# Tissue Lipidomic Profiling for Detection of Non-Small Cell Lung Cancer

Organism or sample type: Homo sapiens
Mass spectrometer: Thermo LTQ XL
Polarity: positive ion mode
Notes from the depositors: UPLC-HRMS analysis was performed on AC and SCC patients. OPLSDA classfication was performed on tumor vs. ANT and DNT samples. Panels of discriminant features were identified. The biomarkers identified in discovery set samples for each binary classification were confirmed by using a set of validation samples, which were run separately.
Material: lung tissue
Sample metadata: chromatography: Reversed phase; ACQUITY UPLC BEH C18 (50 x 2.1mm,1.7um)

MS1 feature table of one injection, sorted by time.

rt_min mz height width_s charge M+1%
14.41 735.7347 1.4e6 12 1 74
14.41 800.6515 1.3e6 13 - -
14.41 650.1983 1.1e6 9 - -
14.41 793.6310 1.0e6 12 - -
14.41 938.7811 9.4e5 18 - -
14.41 665.5828 9.3e5 36 - -
14.41 1055.9642 6.2e5 19 - -
14.43 1054.8038 5.2e6 14 1 60
14.43 1109.9290 1.3e6 37 - -
14.43 707.6701 1.2e6 8 - -
14.43 691.6036 8.3e5 8 - -
14.43 1055.8764 6.7e5 29 - -
14.43 772.2731 6.1e5 27 - -
14.45 675.6362 1.1e6 8 - -
14.45 1058.8965 9.9e5 61 - -
14.45 939.7848 9.4e5 12 - -
14.45 712.6807 8.7e5 15 - -
14.45 767.6151 7.2e5 8 - -
14.47 840.7296 4.5e6 8 - -
14.47 908.7452 4.4e6 10 1 64
14.47 932.7878 1.1e6 18 1 78
14.47 721.5786 1.1e6 30 - -
14.47 907.7772 8.0e5 25 - -
14.47 791.6854 7.5e5 18 - -
14.47 794.6338 7.2e5 16 - -
14.47 690.6757 5.3e5 12 - -
14.47 750.6255 4.9e5 10 - -
14.49 699.5949 6.6e6 37 - -
14.49 902.6836 3.3e6 15 1 56
14.49 914.7790 2.5e6 36 - -
14.49 962.7554 1.0e6 17 1 87
14.49 870.7309 7.9e5 31 - -
14.49 988.7701 6.8e5 15 - -
14.51 622.6494 3.2e6 8 1 52
14.51 747.6068 2.2e6 10 - -
14.51 965.8053 1.6e6 14 1 58
14.51 701.6008 1.1e6 31 - -
14.51 940.7958 9.1e5 23 - -
14.51 607.5631 6.2e5 11 - -
14.51 312.3624 4.9e5 10 - -
14.54 916.7936 2.4e6 36 1 59
14.54 855.7415 1.7e6 16 - -
14.54 602.6238 1.1e6 16 - -
14.54 892.7205 1.1e6 14 1 88
14.54 881.7594 1.1e6 10 - -
14.54 847.7533 9.8e5 12 - -
14.54 862.7474 9.0e5 18 - -
14.54 896.7417 7.7e5 16 - -
14.54 628.5375 6.8e5 31 - -
14.54 686.5840 5.5e5 8 - -
14.54 861.7404 5.4e5 10 - -
14.56 674.6360 5.3e6 22 1 46
14.56 890.7787 2.8e6 34 - -
14.56 888.7643 2.8e6 23 1 61
14.56 884.7450 2.7e6 15 1 73
14.56 1094.9427 1.9e6 38 1 71
14.56 710.7062 1.7e6 17 1 34
14.56 1104.8189 1.3e6 10 1 57
14.56 864.7092 1.1e6 10 - -
14.56 730.6701 8.8e5 7 - -
14.56 645.5977 7.4e5 26 - -
14.56 721.6467 5.8e5 22 - -
14.58 1099.9029 2.4e6 14 1 71
14.58 857.7519 1.9e6 12 - -
14.58 696.6858 1.7e6 12 1 64
14.58 1059.9071 1.1e6 27 1 78
14.58 704.6908 1.0e6 32 - -
14.58 871.7356 9.4e5 15 - -
14.58 919.7368 7.0e5 16 - -
14.58 588.6075 5.7e5 9 - -
14.58 739.6264 5.6e5 15 - -
14.60 686.6415 5.8e6 8 1 41
14.60 966.7535 2.0e6 9 1 65
14.60 722.7137 1.9e6 9 - -
14.60 915.7829 1.4e6 22 - -
14.60 682.6128 9.7e5 9 - -
14.60 692.5973 8.9e5 10 - -
14.62 748.5438 1.2e6 39 - -
14.62 1007.7856 8.8e5 17 1 79
14.62 702.6155 7.5e5 8 - -
14.64 916.7399 1.4e6 17 1 73
14.64 722.6676 8.8e5 9 1 64
14.64 794.5638 4.9e5 7 - -
14.66 1108.9253 1.7e6 37 - -
14.66 844.6785 1.5e6 6 - -
14.66 1080.8174 1.5e6 24 1 79
14.66 391.2839 8.7e5 82 - -
14.66 696.6496 8.7e5 5 - -
14.66 934.7815 7.2e5 9 - -
14.66 571.5815 6.4e5 8 - -
14.66 1116.8960 6.3e5 10 - -
14.66 854.7362 6.0e5 21 - -
14.66 284.2948 5.9e5 32 - -
14.66 469.4363 5.7e5 26 - -
14.66 848.2911 5.4e5 7 - -
14.66 103.0951 5.1e5 11 - -
14.68 897.6936 3.5e6 8 1 60
14.68 313.2735 2.0e6 14 - -
14.68 920.3109 1.8e6 11 1 83
14.68 913.6680 1.6e6 9 1 54
14.68 1014.7846 1.0e6 10 - -
14.68 982.7821 9.9e5 15 1 80
14.68 1013.7764 8.9e5 8 - -
14.68 933.7630 8.4e5 15 - -
14.68 1156.8862 6.5e5 6 - -
14.70 603.5345 7.7e6 11 1 45
14.70 1004.7887 5.7e6 10 1 64
14.70 551.5031 4.3e6 10 1 40
14.70 707.6692 3.8e6 8 1 34
14.70 740.5225 1.7e6 9 1 52
14.70 627.5329 1.5e6 42 - -
14.70 756.7019 1.5e6 9 1 62
14.70 978.7727 1.1e6 8 1 53
14.70 768.5533 8.8e5 19 - -
14.70 663.6827 7.1e5 11 - -
14.70 764.5747 6.0e5 24 - -
14.70 828.7070 6.0e5 7 - -
14.70 415.3893 5.8e5 31 - -
14.70 732.6179 5.5e5 19 - -
14.70 1113.8755 5.4e5 25 - -
14.70 114.5324 4.7e5 6 - -
14.72 1056.8201 7.3e6 11 1 66
14.72 874.7236 6.2e6 9 1 58
14.72 738.6599 5.6e6 8 1 46
14.72 1054.2967 5.1e6 8 1 100
14.72 900.7406 3.2e6 10 1 64
14.72 712.6443 1.6e6 8 1 60
14.72 694.7176 1.2e6 7 - -
14.72 361.2735 1.2e6 13 - -
14.72 343.2955 4.5e5 17 - -
14.75 992.7679 4.6e6 8 1 77
14.75 942.7538 4.4e6 14 1 72
14.75 667.6784 1.4e6 11 - -
14.75 121.1243 9.4e5 8 - -
14.75 757.6477 9.4e5 25 - -
14.75 856.7527 8.9e5 14 - -
14.75 1045.8162 6.4e5 14 - -
14.75 766.5378 6.4e5 13 - -
14.75 947.7096 5.2e5 10 - -
14.75 723.5315 5.2e5 8 - -
14.75 692.5225 5.0e5 10 - -
14.75 1016.8017 4.5e5 10 - -
14.77 769.6307 2.8e6 8 1 49
14.77 795.6476 2.4e6 9 1 56
14.77 1097.8859 1.4e6 22 - -
14.77 718.5375 1.0e6 14 - -
14.77 785.6041 1.0e6 7 - -
14.77 806.7243 8.7e5 8 1 60
14.77 725.6809 6.5e5 18 - -
14.77 744.5541 6.0e5 16 - -
14.77 580.5383 6.0e5 9 - -
14.77 271.2266 5.8e5 25 - -
14.77 1018.7841 5.7e5 8 - -
14.77 428.3369 5.1e5 22 - -
14.77 584.5765 5.0e5 11 - -
14.77 319.3037 4.5e5 15 - -
14.79 866.7240 3.0e6 15 1 59
14.79 871.7652 1.9e6 9 1 46
14.79 1039.8837 1.6e6 53 - -
14.79 381.0791 9.3e5 34 - -
14.79 861.7704 8.7e5 9 - -
14.79 308.2948 6.8e5 28 - -
14.79 607.5598 4.6e5 9 - -
14.81 700.6574 4.7e6 7 1 53
14.81 896.7089 2.2e6 7 - -
14.81 990.7868 1.4e6 14 1 79
14.81 422.3028 9.2e5 43 - -
14.81 716.6313 6.1e5 6 - -
14.83 941.8053 4.4e6 9 1 58
14.83 967.8205 3.7e6 11 1 67
14.83 858.6936 2.4e6 9 1 60
14.83 793.6788 1.2e6 7 - -
14.83 821.6628 1.0e6 15 - -
14.83 205.0682 1.0e6 24 - -
14.83 757.6114 8.4e5 6 - -
14.83 800.7517 8.4e5 6 - -
14.83 444.4240 6.5e5 23 - -
14.85 736.7287 1.8e6 9 1 60
14.85 891.7851 1.7e6 39 - -
14.85 923.7076 1.4e6 7 1 60
14.85 1098.8921 1.3e6 24 - -
14.85 994.8382 6.4e5 8 - -
14.85 758.7038 4.5e5 11 - -
14.87 406.3290 7.0e6 32 - -
14.87 597.4874 3.5e6 17 1 44
14.87 973.7248 2.1e6 8 1 62
14.87 840.7136 1.4e6 13 - -
14.87 722.5279 1.0e6 32 1 59
14.87 116.1436 1.0e6 40 - -
14.87 864.7627 9.1e5 39 1 73
14.87 989.6989 8.6e5 5 1 74
14.87 304.2998 4.6e5 9 - -
14.89 1172.8983 3.1e6 8 1 76
14.89 995.7877 2.3e6 15 - -
14.89 650.6778 7.5e5 10 - -
14.89 284.3310 6.5e5 31 - -
14.91 907.7264 2.7e6 8 - -
14.91 847.6761 1.2e6 11 1 74
14.91 740.7125 8.8e5 10 - -
14.91 136.0215 8.2e5 104 - -
14.91 736.5425 6.6e5 30 - -
14.91 161.1324 5.9e5 18 - -
14.91 244.1907 4.8e5 10 - -
14.93 901.6457 7.0e6 9 1 75
14.93 442.4001 6.0e6 27 - -
14.93 535.3780 3.2e6 8 1 38
14.93 467.3154 3.2e6 8 1 40
14.93 713.5498 2.7e6 8 1 61
14.93 908.7365 2.7e6 7 - -
14.93 781.6118 2.4e6 9 1 75
14.93 671.5030 2.4e6 9 1 41
14.93 523.3780 2.3e6 7 - -
14.93 645.4874 2.2e6 8 1 50
14.93 399.2527 2.0e6 9 - -
14.93 407.3324 1.8e6 32 - -
14.93 509.3624 1.8e6 8 - -
14.93 455.3152 1.8e6 7 - -
14.93 441.2999 1.8e6 10 - -
14.93 182.0573 1.8e6 8 - -
14.93 373.2372 1.6e6 8 - -
14.93 577.4252 1.6e6 9 - -
14.93 237.1119 1.6e6 9 - -
14.93 331.1901 1.4e6 8 - -
14.93 591.4406 1.4e6 9 - -
14.93 395.3669 1.3e6 8 - -
14.93 739.5655 1.3e6 8 - -
14.93 177.1637 1.2e6 9 - -
14.93 984.7586 1.2e6 8 1 92
14.93 659.5028 1.1e6 8 - -
14.93 409.3830 1.0e6 8 - -
14.93 217.1950 1.0e6 11 - -
14.93 327.3043 9.7e5 9 - -
14.93 1010.8116 9.3e5 16 - -
14.93 145.1011 9.0e5 7 - -
14.93 319.1902 8.7e5 8 - -
14.93 643.4721 8.7e5 8 - -
14.93 271.2418 8.0e5 8 - -
14.93 220.1763 7.9e5 9 - -
14.93 245.2261 7.8e5 12 - -
14.93 133.1012 7.6e5 12 - -
14.93 387.2527 7.3e5 8 - -
14.93 251.1276 7.0e5 8 - -
14.93 477.4457 7.0e5 5 - -
14.93 191.1793 6.8e5 12 - -
14.93 388.2546 6.5e5 11 - -
14.93 784.6211 6.5e5 10 - -
14.93 341.3203 6.4e5 7 - -
14.93 362.3262 6.2e5 62 - -
14.93 719.6311 5.6e5 10 - -
14.93 286.2376 5.5e5 32 - -
14.93 334.2951 5.3e5 27 - -
14.93 118.1229 4.9e5 9 - -
14.93 219.1742 4.5e5 22 - -
14.96 915.6829 6.5e6 9 1 68
14.96 603.4404 2.5e6 8 - -
14.96 873.6926 2.0e6 10 1 60
14.96 886.7502 1.5e6 11 1 58
14.96 154.0623 1.2e6 7 - -
14.96 149.1324 1.0e6 11 - -
14.96 203.1794 8.6e5 17 - -
14.96 163.1480 7.7e5 15 - -
14.96 507.3471 7.1e5 5 - -
14.96 263.1276 6.6e5 7 - -
14.98 1129.3160 6.9e6 5 1 93
14.98 1128.3154 5.7e6 6 - -
14.98 936.7991 4.3e6 9 1 58
14.98 1041.8976 3.5e6 17 1 83
14.98 935.7804 3.0e6 11 - -
14.98 681.6942 1.6e6 11 - -
14.98 104.9729 1.3e6 3 - -
14.98 898.7631 1.3e6 15 - -
14.98 1081.8921 1.3e6 8 1 87
14.98 889.6656 1.2e6 10 1 63
14.98 727.5652 1.2e6 9 1 66
14.98 912.7626 1.1e6 9 1 69
14.98 995.3300 1.1e6 10 1 93
14.98 259.2419 9.3e5 9 - -
14.98 994.3303 8.6e5 10 - -
14.98 428.3847 6.9e5 29 - -
14.98 209.0808 6.1e5 40 - -
14.98 298.2740 5.2e5 36 - -
14.98 128.0621 5.1e5 15 - -
15.00 1032.8194 6.6e6 8 1 64
15.00 1023.8882 4.9e6 16 1 93
15.00 994.7844 3.4e6 15 - -
15.00 579.5347 3.3e6 11 1 45
15.00 949.7243 2.8e6 7 1 59
15.00 443.4207 2.1e6 35 - -
15.00 965.6989 1.7e6 5 - -
15.00 598.5925 1.5e6 9 1 48
15.00 1048.8170 1.5e6 6 1 63
15.00 778.6911 1.2e6 16 1 58
15.00 766.6492 7.9e5 17 - -
15.00 752.6748 7.6e5 25 - -
15.00 984.8025 7.4e5 17 - -
15.00 975.7439 7.3e5 7 - -
15.00 428.3371 5.8e5 14 - -
15.02 605.5500 7.2e6 10 1 39
15.02 1058.8354 5.1e6 11 1 71
15.02 1020.7990 1.7e6 11 1 87
15.02 986.8126 1.2e6 8 - -
15.02 985.8019 9.6e5 14 - -
15.02 1006.8036 9.3e5 19 1 56
15.02 692.6913 7.8e5 13 - -
15.02 958.7852 6.6e5 25 1 82
15.02 649.5184 5.5e5 23 - -
15.02 612.5566 5.2e5 34 - -
15.04 724.7170 1.2e6 8 1 54
15.04 1011.8157 6.3e5 20 1 88
15.04 102.0825 5.8e5 16 - -
15.06 694.6126 1.9e6 9 1 48
15.06 874.7266 7.4e5 5 - -
15.06 361.2734 5.8e5 6 - -
15.08 617.5129 2.4e6 18 1 42
15.08 718.5375 7.4e5 11 - -
15.08 619.6215 6.9e5 19 - -
15.08 800.7496 5.8e5 8 - -
15.08 149.8734 4.9e5 7 - -
15.08 788.6161 4.6e5 12 - -
15.10 883.7587 1.2e6 19 - -
15.10 681.6546 8.2e5 16 - -
15.10 850.4991 7.8e5 16 - -
15.10 760.5840 7.5e5 23 - -
15.10 804.7070 7.4e5 28 - -
15.10 805.7125 6.7e5 12 - -
15.10 665.5825 4.9e5 8 - -
15.10 771.7177 4.8e5 7 - -
15.12 740.6755 4.5e6 9 1 53
15.12 856.7411 2.8e6 13 1 68
15.12 429.3725 1.7e6 32 1 39
15.12 906.7547 1.2e6 11 1 59
15.12 902.7564 9.3e5 6 1 62
15.12 424.3646 7.2e5 50 - -
15.12 664.6952 7.1e5 9 - -
15.12 746.5666 5.5e5 7 - -
15.12 833.4704 4.8e5 14 - -
15.12 808.7370 4.6e5 6 - -
15.13 996.7999 7.9e6 8 1 72
15.13 625.5185 6.1e6 20 1 44
15.13 776.7480 1.8e6 8 1 51
15.13 102.4177 1.6e6 12 - -
15.13 1008.8728 1.5e6 9 1 78
15.13 423.3618 1.4e6 54 - -
15.13 1018.8188 9.8e5 12 1 75
15.13 834.7525 6.9e5 5 - -
15.13 933.7715 6.5e5 11 - -
15.13 758.7382 6.5e5 8 - -
15.13 205.0682 5.7e5 11 - -
15.13 628.3739 5.7e5 29 - -
15.13 389.3968 4.9e5 5 - -
15.13 694.7070 4.5e5 6 - -
15.15 1022.8146 1.7e6 9 1 67
15.15 802.7645 1.0e6 11 1 77
15.15 735.5730 9.5e5 20 - -
15.15 823.6751 7.3e5 9 - -
15.15 338.2770 6.6e5 20 - -
15.15 889.8007 6.5e5 6 - -
15.15 1047.8812 5.7e5 9 - -
15.15 107.8636 5.2e5 12 - -
15.17 969.8347 4.7e6 11 1 63
15.17 849.6939 3.0e6 9 1 64
15.17 995.8497 2.7e6 9 1 66
15.17 886.7834 2.3e6 6 - -
15.17 892.7926 1.6e6 37 1 50
15.17 918.8072 1.2e6 48 1 65
15.17 1073.8959 1.1e6 11 - -
15.17 706.7067 1.1e6 7 - -
15.17 688.6014 1.0e6 13 - -
15.17 865.6632 9.8e5 9 - -
15.17 1110.9360 6.0e5 16 - -
15.17 848.7521 5.4e5 9 - -
15.17 144.9821 4.8e5 11 - -
15.19 1090.9149 1.5e6 27 1 73
15.19 1021.8686 1.2e6 14 - -
15.19 343.2955 9.7e5 49 - -
15.19 866.7768 8.7e5 14 - -
15.19 635.5424 7.5e5 16 - -
15.19 738.7318 6.1e5 8 - -
15.19 872.6386 4.6e5 18 - -
15.21 937.7958 7.8e6 19 - -
15.21 907.7054 1.4e6 8 1 78
15.21 612.6072 5.7e5 9 - -
15.21 548.4751 4.5e5 12 - -
15.23 911.7834 6.4e6 16 - -
15.23 910.7847 5.7e6 18 - -
15.23 105.1964 1.2e6 12 - -
15.23 224.1892 1.0e6 11 - -
15.23 1069.3468 8.9e5 9 - -
15.23 1068.3467 7.8e5 12 - -
15.23 224.4401 7.2e5 7 - -
15.23 1056.8803 7.1e5 22 - -
15.23 790.5938 6.9e5 8 - -
15.23 794.5612 5.9e5 14 - -
15.25 891.6825 4.1e6 14 1 53
15.25 824.7649 1.9e6 11 1 71
15.25 105.3079 1.1e6 6 - -
15.25 1013.8282 9.0e5 21 - -
15.25 915.7833 7.5e5 6 - -
15.25 1126.9062 6.3e5 6 - -
15.25 688.6973 5.4e5 13 - -
